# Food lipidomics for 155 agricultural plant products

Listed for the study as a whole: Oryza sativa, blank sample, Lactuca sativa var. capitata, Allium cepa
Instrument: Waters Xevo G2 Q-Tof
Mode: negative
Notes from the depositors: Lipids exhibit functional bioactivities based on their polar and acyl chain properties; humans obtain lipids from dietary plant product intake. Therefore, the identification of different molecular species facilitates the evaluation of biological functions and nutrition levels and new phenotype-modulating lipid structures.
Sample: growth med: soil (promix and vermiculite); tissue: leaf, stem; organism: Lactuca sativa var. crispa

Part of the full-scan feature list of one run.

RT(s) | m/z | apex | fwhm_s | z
168 | 195.810 | 5.2e2 | 4 | -
168 | 635.383 | 3.2e2 | 3 | -
168 | 672.472 | 4.6e2 | 1 | -
169 | 174.953 | 2.6e2 | 1 | -
169 | 856.525 | 4.1e2 | 3 | 1
169 | 160.844 | 2.7e2 | 6 | -
169 | 838.507 | 2.3e2 | 3 | -
169 | 645.424 | 2.2e2 | 2 | -
169 | 669.459 | 3.2e2 | 2 | -
169 | 221.845 | 2.9e2 | 1 | -
169 | 799.510 | 2.8e2 | 2 | -
170 | 671.463 | 5.6e2 | 4 | -
170 | 691.437 | 3.8e2 | 2 | -
170 | 697.488 | 3.0e2 | 1 | -
170 | 142.883 | 2.3e2 | 1 | -
170 | 100.935 | 5.2e2 | 2 | -
170 | 858.537 | 3.5e2 | 2 | -
170 | 745.470 | 2.4e2 | 2 | -
171 | 137.009 | 1.9e2 | 3 | -
171 | 223.835 | 1.9e2 | 2 | -
171 | 696.470 | 4.3e2 | 3 | -
171 | 664.465 | 2.4e2 | 2 | -
171 | 221.843 | 4.7e2 | 5 | -
171 | 182.830 | 1.7e2 | 1 | -
171 | 121.040 | 1.6e2 | 2 | -
172 | 798.481 | 1.8e2 | 3 | -
172 | 928.570 | 1.6e2 | 2 | -
172 | 836.525 | 1.6e2 | 2 | -
172 | 944.593 | 2.6e2 | 3 | -
172 | 945.582 | 2.2e2 | 4 | -
172 | 255.823 | 3.1e2 | 3 | -
172 | 1015.576 | 2.1e2 | 3 | -
172 | 101.933 | 1.9e2 | 1 | -
172 | 759.457 | 1.9e2 | 2 | -
172 | 838.525 | 3.2e2 | 2 | -
172 | 697.475 | 2.7e2 | 3 | -
172 | 673.481 | 2.4e2 | 3 | -
172 | 787.501 | 1.6e2 | 2 | -
173 | 695.450 | 4.9e2 | 3 | -
173 | 670.460 | 3.8e2 | 3 | -
173 | 691.443 | 3.5e2 | 4 | -
174 | 997.579 | 7.2e2 | 2 | -
174 | 374.140 | 4.8e2 | 4 | -
174 | 174.954 | 2.3e2 | 2 | -
174 | 762.252 | 2.0e2 | 5 | -
174 | 320.719 | 1.7e2 | 4 | -
174 | 822.537 | 3.4e2 | 5 | -
174 | 669.450 | 2.2e2 | 6 | -
174 | 127.049 | 1.7e2 | 2 | -
174 | 842.521 | 6.8e2 | 2 | -
174 | 831.489 | 5.6e2 | 6 | -
174 | 195.805 | 3.3e2 | 3 | -
174 | 999.587 | 2.3e2 | 4 | -
174 | 823.530 | 2.0e2 | 4 | -
175 | 384.163 | 2.8e2 | 4 | -
175 | 859.538 | 2.1e2 | 3 | -
175 | 832.503 | 4.4e2 | 3 | -
175 | 775.478 | 4.5e2 | 2 | -
175 | 199.805 | 3.3e2 | 4 | -
176 | 868.512 | 4.6e2 | 4 | -
176 | 862.545 | 2.4e2 | 2 | 1
176 | 826.501 | 6.4e2 | 3 | -
176 | 857.532 | 6.3e2 | 2 | -
176 | 903.486 | 5.3e2 | 4 | -
176 | 869.513 | 4.9e2 | 2 | -
176 | 757.469 | 2.7e2 | 2 | -
177 | 694.458 | 2.8e2 | 6 | -
177 | 697.464 | 2.3e2 | 4 | -
177 | 834.506 | 3.5e2 | 1 | -
177 | 889.487 | 2.5e2 | 2 | -
177 | 197.808 | 7.0e2 | 6 | -
177 | 949.507 | 4.1e2 | 3 | 1
177 | 904.479 | 2.0e2 | 3 | -
177 | 842.534 | 1.9e2 | 2 | -
178 | 669.443 | 2.3e2 | 1 | -
178 | 998.568 | 2.2e2 | 2 | -
178 | 874.537 | 2.1e2 | 3 | -
178 | 158.974 | 6.4e2 | 6 | -
178 | 887.488 | 5.0e2 | 4 | 1
178 | 165.043 | 3.8e2 | 2 | -
178 | 824.474 | 2.2e2 | 3 | -
178 | 101.931 | 2.8e2 | 1 | -
178 | 865.530 | 1.6e2 | 3 | -
179 | 828.500 | 2.8e2 | 8 | -
179 | 314.078 | 2.6e2 | 1 | -
179 | 965.471 | 2.2e2 | 2 | -
179 | 142.881 | 1.7e2 | 1 | -
179 | 223.030 | 1.7e2 | 1 | -
179 | 696.470 | 2.2e2 | 2 | -
180 | 199.808 | 4.0e2 | 3 | -
180 | 121.043 | 2.2e2 | 3 | -
180 | 1025.654 | 1.9e2 | 2 | -
180 | 694.447 | 5.6e2 | 3 | -
180 | 831.501 | 4.9e2 | 2 | -
180 | 159.977 | 1.8e2 | 3 | -
180 | 696.458 | 4.0e2 | 2 | -
180 | 847.483 | 2.2e2 | 2 | -
180 | 832.529 | 2.1e2 | 3 | -
180 | 322.707 | 1.6e2 | 2 | -
181 | 859.566 | 4.4e2 | 1 | -
181 | 455.335 | 2.5e2 | 3 | -
181 | 669.455 | 3.6e2 | 3 | -
181 | 697.474 | 3.6e2 | 3 | -
181 | 617.418 | 2.1e2 | 2 | -
181 | 221.839 | 4.5e2 | 3 | -
181 | 850.525 | 2.0e2 | 2 | -
181 | 219.848 | 3.7e2 | 5 | -
181 | 824.506 | 3.4e2 | 2 | -
182 | 834.526 | 2.1e2 | 2 | -
182 | 617.406 | 3.9e2 | 4 | -
182 | 931.594 | 3.2e2 | 2 | -
182 | 697.481 | 2.7e2 | 5 | -
183 | 195.816 | 2.4e2 | 2 | -
183 | 825.524 | 2.3e2 | 2 | -
183 | 866.587 | 3.1e2 | 4 | -
183 | 822.522 | 2.6e2 | 4 | -
183 | 930.597 | 4.8e2 | 3 | -
183 | 912.593 | 2.2e2 | 4 | -
184 | 823.473 | 7.0e2 | 1 | -
184 | 841.544 | 5.1e2 | 2 | -
184 | 761.472 | 2.0e2 | 3 | -
184 | 947.614 | 4.4e2 | 3 | -
184 | 694.457 | 2.9e2 | 2 | -
184 | 219.845 | 4.5e2 | 3 | -
184 | 913.608 | 1.8e2 | 3 | 1
185 | 849.508 | 3.3e2 | 4 | -
185 | 942.477 | 2.2e2 | 2 | -
185 | 134.897 | 2.0e2 | 4 | -
185 | 673.479 | 1.7e2 | 3 | -
186 | 812.474 | 5.6e2 | 4 | -
186 | 840.549 | 4.2e2 | 4 | -
186 | 691.438 | 3.4e2 | 3 | -
186 | 940.534 | 2.0e2 | 2 | -
186 | 221.842 | 3.9e2 | 2 | -
186 | 663.454 | 1.9e2 | 2 | -
186 | 549.400 | 5.1e2 | 3 | -
186 | 195.814 | 4.8e2 | 2 | -
186 | 697.476 | 1.8e2 | 2 | -
186 | 824.551 | 4.8e2 | 6 | -
187 | 788.502 | 4.7e2 | 2 | -
187 | 101.934 | 2.0e2 | 8 | -
187 | 142.884 | 1.9e2 | 3 | -
187 | 844.565 | 3.5e2 | 5 | -
187 | 257.817 | 2.8e2 | 1 | -
187 | 805.522 | 2.6e2 | 5 | -
187 | 853.549 | 2.1e2 | 1 | -
187 | 816.547 | 4.4e2 | 5 | -
187 | 694.451 | 3.0e2 | 2 | -
187 | 854.550 | 2.0e2 | 2 | -
187 | 693.458 | 4.9e2 | 4 | -
187 | 852.529 | 3.2e2 | 3 | -
187 | 549.408 | 2.3e2 | 3 | -
188 | 790.520 | 2.4e2 | 3 | -
188 | 832.550 | 2.2e2 | 2 | -
188 | 180.843 | 4.5e2 | 2 | -
188 | 887.484 | 2.1e2 | 4 | -
188 | 789.523 | 1.8e2 | 2 | -
188 | 197.810 | 5.0e2 | 2 | -
188 | 1002.626 | 2.2e2 | 2 | -
188 | 829.516 | 2.0e2 | 3 | -
189 | 158.976 | 6.6e2 | 5 | -
189 | 612.391 | 3.6e2 | 2 | -
190 | 219.848 | 4.2e2 | 3 | -
190 | 849.522 | 2.7e2 | 4 | -
190 | 637.419 | 2.4e2 | 3 | -
190 | 199.807 | 4.4e2 | 2 | -
191 | 144.884 | 3.5e2 | 4 | -
191 | 817.550 | 2.5e2 | 5 | -
192 | 697.456 | 3.6e2 | 4 | -
192 | 355.286 | 6.2e2 | 2 | -
192 | 180.842 | 6.2e2 | 7 | -
192 | 939.428 | 3.2e2 | 5 | -
193 | 320.717 | 2.3e2 | 6 | -
194 | 905.479 | 4.4e2 | 5 | -
194 | 825.488 | 5.3e2 | 5 | -
195 | 695.466 | 5.5e2 | 12 | -
196 | 106.043 | 2.8e2 | 3 | -
196 | 148.052 | 2.0e2 | 3 | -
196 | 795.520 | 1.7e2 | 7 | -
196 | 912.617 | 2.2e2 | 10 | -
196 | 884.576 | 2.0e2 | 6 | -
197 | 144.881 | 3.0e2 | 9 | -
198 | 669.458 | 2.7e2 | 6 | -
198 | 801.560 | 1.7e2 | 6 | -
199 | 672.469 | 3.7e2 | 6 | -
200 | 180.839 | 6.5e2 | 24 | -
200 | 158.975 | 5.7e2 | 9 | -
200 | 912.594 | 3.1e2 | 5 | -
200 | 694.459 | 2.8e2 | 8 | -
200 | 665.416 | 2.3e2 | 6 | -
200 | 199.806 | 1.8e2 | 5 | -
200 | 836.554 | 1.6e2 | 6 | -
201 | 739.452 | 4.6e2 | 6 | -
201 | 219.847 | 3.2e2 | 2 | -
201 | 1143.630 | 3.6e2 | 5 | -
203 | 969.575 | 2.5e2 | 6 | -
204 | 614.413 | 3.3e2 | 9 | -
204 | 664.437 | 2.5e2 | 4 | -
204 | 955.441 | 2.5e2 | 4 | -
204 | 322.716 | 2.4e2 | 7 | -
